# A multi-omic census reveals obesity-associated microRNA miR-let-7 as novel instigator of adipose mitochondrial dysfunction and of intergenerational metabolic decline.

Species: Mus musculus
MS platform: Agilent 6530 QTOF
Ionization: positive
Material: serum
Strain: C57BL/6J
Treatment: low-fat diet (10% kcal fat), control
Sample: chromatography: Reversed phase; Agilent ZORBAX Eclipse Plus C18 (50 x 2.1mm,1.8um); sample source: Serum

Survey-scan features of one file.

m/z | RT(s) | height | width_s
845.630 | 301 | 9.6e2 | 3
505.181 | 301 | 2.0e3 | 2
373.106 | 301 | 1.9e3 | 3
673.228 | 302 | 8.5e2 | 4
354.154 | 302 | 7.2e2 | 5
158.002 | 302 | 8.2e2 | 5
499.110 | 303 | 1.8e3 | 3
260.164 | 303 | 1.1e3 | 2
171.100 | 303 | 9.1e2 | 2
169.024 | 303 | 1.1e3 | 3
493.094 | 304 | 2.8e3 | 3
125.000 | 304 | 2.6e3 | 2
915.286 | 304 | 1.8e3 | 2
247.052 | 304 | 1.4e3 | 2
165.090 | 304 | 1.4e3 | 2
899.314 | 304 | 9.7e2 | 1
169.029 | 304 | 7.6e2 | 3
931.256 | 304 | 2.6e3 | 2
77.039 | 304 | 1.3e3 | 3
381.189 | 304 | 1.1e3 | 3
239.067 | 304 | 9.3e2 | 2
257.078 | 304 | 7.6e2 | 2
593.234 | 304 | 6.9e2 | 3
330.131 | 304 | 4.1e3 | 2
1033.412 | 304 | 1.0e3 | 2
137.132 | 305 | 1.7e3 | 2
970.584 | 305 | 2.6e3 | 3
970.815 | 305 | 1.9e3 | 3
970.922 | 305 | 1.9e3 | 2
968.808 | 306 | 2.9e3 | 2
969.022 | 306 | 1.7e3 | 2
1009.353 | 308 | 2.6e3 | 2
537.118 | 308 | 2.2e3 | 3
500.225 | 308 | 1.4e3 | 3
543.136 | 309 | 1.7e3 | 2
185.115 | 309 | 1.6e3 | 3
107.071 | 309 | 9.0e2 | 2
310.201 | 309 | 8.3e2 | 1
163.132 | 310 | 3.8e3 | 3
283.092 | 310 | 9.8e2 | 3
107.068 | 310 | 7.3e2 | 3
291.080 | 310 | 1.0e3 | 2
169.025 | 310 | 8.7e2 | 4
165.090 | 310 | 7.3e2 | 5
581.147 | 311 | 3.0e3 | 3
288.218 | 311 | 1.5e3 | 2
125.000 | 311 | 1.4e3 | 7
550.468 | 311 | 1.3e3 | 3
537.260 | 311 | 9.9e2 | 2
232.098 | 311 | 7.5e2 | 2
587.163 | 311 | 3.5e3 | 3
536.766 | 311 | 1.7e3 | 2
114.067 | 312 | 9.6e2 | 7
625.170 | 313 | 2.3e3 | 3
313.091 | 313 | 9.0e2 | 2
631.191 | 313 | 4.0e3 | 3
114.065 | 313 | 9.6e2 | 3
305.103 | 313 | 8.8e2 | 3
248.168 | 314 | 1.2e3 | 1
182.983 | 314 | 7.2e2 | 7
245.119 | 315 | 8.8e2 | 2
151.095 | 316 | 1.5e3 | 2
669.199 | 316 | 1.1e3 | 2
89.059 | 316 | 7.8e2 | 1
1000.249 | 316 | 1.5e3 | 2
1000.005 | 317 | 1.5e3 | 3
719.241 | 317 | 9.7e2 | 2
121.140 | 317 | 1.2e3 | 11
158.002 | 318 | 1.3e3 | 16
589.287 | 318 | 9.6e2 | 2
308.148 | 318 | 8.9e2 | 2
741.286 | 319 | 2.5e3 | 2
143.033 | 319 | 1.6e3 | 12
439.171 | 319 | 1.4e3 | 2
382.699 | 320 | 1.7e3 | 3
165.094 | 320 | 9.5e2 | 3
205.084 | 320 | 3.1e3 | 2
785.311 | 320 | 8.6e2 | 3
89.060 | 321 | 1.4e3 | 2
385.177 | 321 | 1.3e3 | 2
246.243 | 321 | 2.6e3 | 2
813.360 | 321 | 1.6e3 | 2
404.709 | 322 | 3.2e3 | 2
808.407 | 322 | 2.2e3 | 3
200.128 | 322 | 3.1e3 | 3
346.125 | 322 | 1.7e3 | 2
439.176 | 322 | 1.4e3 | 5
116.071 | 322 | 1.1e3 | 3
125.988 | 322 | 1.1e3 | 2
182.986 | 323 | 9.3e2 | 3
212.163 | 323 | 1.6e3 | 2
118.086 | 323 | 7.4e2 | 15
252.156 | 323 | 2.6e3 | 2
262.237 | 323 | 8.6e2 | 1
151.110 | 324 | 1.0e3 | 2
140.068 | 324 | 9.0e2 | 5
77.038 | 325 | 4.3e3 | 2
209.117 | 325 | 1.9e3 | 2
89.060 | 325 | 2.4e3 | 2
146.979 | 325 | 1.3e3 | 6
141.026 | 325 | 1.1e3 | 2
139.075 | 325 | 1.0e3 | 3
274.183 | 326 | 2.0e3 | 2
253.045 | 327 | 1.3e3 | 2
533.325 | 327 | 9.6e2 | 2
538.282 | 327 | 7.6e2 | 2
122.059 | 327 | 3.0e3 | 11
304.028 | 327 | 2.1e3 | 2
345.049 | 327 | 1.1e3 | 2
480.281 | 327 | 7.3e2 | 3
498.288 | 327 | 7.2e2 | 2
146.981 | 328 | 1.2e3 | 4
793.342 | 328 | 1.2e3 | 2
147.079 | 328 | 1.4e3 | 8
316.212 | 328 | 1.1e3 | 1
163.039 | 328 | 1.0e3 | 2
294.273 | 328 | 1.9e3 | 2
105.044 | 328 | 9.3e2 | 7
156.138 | 329 | 8.0e2 | 2
263.088 | 329 | 3.1e3 | 2
241.106 | 329 | 2.7e3 | 2
205.085 | 329 | 1.9e3 | 2
314.206 | 329 | 1.2e3 | 2
158.963 | 329 | 7.5e2 | 3
97.968 | 329 | 6.9e2 | 3
209.116 | 330 | 2.5e3 | 6
190.085 | 330 | 2.4e3 | 2
207.065 | 331 | 1.4e3 | 2
384.193 | 332 | 1.0e3 | 3
103.052 | 332 | 7.1e2 | 4
200.237 | 332 | 1.5e3 | 2
177.111 | 332 | 1.3e3 | 3
203.071 | 332 | 9.4e2 | 2
265.045 | 332 | 7.0e2 | 2
351.141 | 334 | 3.9e3 | 2
395.167 | 335 | 3.0e3 | 2
417.141 | 335 | 6.9e2 | 2
390.211 | 336 | 3.1e3 | 3
535.308 | 336 | 2.7e3 | 2
943.991 | 336 | 7.4e2 | 9
336.155 | 336 | 8.8e2 | 4
434.237 | 336 | 3.6e3 | 2
358.127 | 336 | 3.3e3 | 2
439.191 | 336 | 2.2e3 | 2
617.294 | 336 | 1.3e3 | 2
374.101 | 336 | 9.1e2 | 3
294.137 | 336 | 7.9e2 | 4
579.336 | 336 | 7.4e2 | 2
478.264 | 337 | 2.8e3 | 2
684.415 | 337 | 2.0e3 | 2
483.219 | 337 | 1.5e3 | 1
645.347 | 337 | 1.3e3 | 2
294.142 | 337 | 7.4e2 | 9
367.178 | 337 | 1.3e3 | 5
571.247 | 337 | 8.6e2 | 9
105.953 | 337 | 7.5e2 | 6
235.097 | 338 | 2.6e3 | 3
125.986 | 338 | 1.3e3 | 12
522.290 | 338 | 1.3e3 | 2
527.238 | 338 | 1.2e3 | 2
285.131 | 338 | 1.1e3 | 2
202.146 | 338 | 1.4e3 | 2
277.146 | 338 | 9.3e2 | 3
191.103 | 338 | 2.7e3 | 2
169.122 | 338 | 1.6e3 | 3
249.110 | 338 | 1.5e3 | 6
227.128 | 338 | 1.1e3 | 14
451.191 | 338 | 7.4e2 | 3
130.048 | 339 | 8.3e2 | 3
149.024 | 339 | 1.4e3 | 1
209.080 | 339 | 1.0e3 | 2
314.304 | 340 | 1.6e3 | 2
943.980 | 340 | 8.3e2 | 1
151.110 | 341 | 1.0e3 | 5
140.067 | 341 | 1.7e3 | 6
277.142 | 341 | 8.4e2 | 2
293.138 | 341 | 2.2e3 | 6
373.273 | 341 | 1.3e3 | 2
121.169 | 341 | 1.0e3 | 9
191.102 | 341 | 6.8e2 | 5
89.507 | 342 | 1.7e3 | 9
230.248 | 342 | 3.3e3 | 2
271.153 | 342 | 1.5e3 | 7
147.079 | 342 | 1.1e3 | 3
224.128 | 342 | 1.1e3 | 2
290.269 | 343 | 3.9e3 | 2
125.986 | 343 | 1.5e3 | 26
141.958 | 344 | 3.0e3 | 35
320.186 | 344 | 2.9e3 | 5
342.168 | 344 | 1.0e3 | 4
185.116 | 344 | 8.3e2 | 4
97.969 | 344 | 8.0e2 | 23
432.224 | 344 | 9.5e2 | 2
464.280 | 345 | 1.3e3 | 2
321.192 | 345 | 1.0e3 | 3
122.964 | 346 | 8.1e2 | 10
90.508 | 346 | 7.0e2 | 10
315.179 | 347 | 9.3e2 | 3
81.521 | 347 | 7.2e2 | 17
200.237 | 347 | 1.8e3 | 2
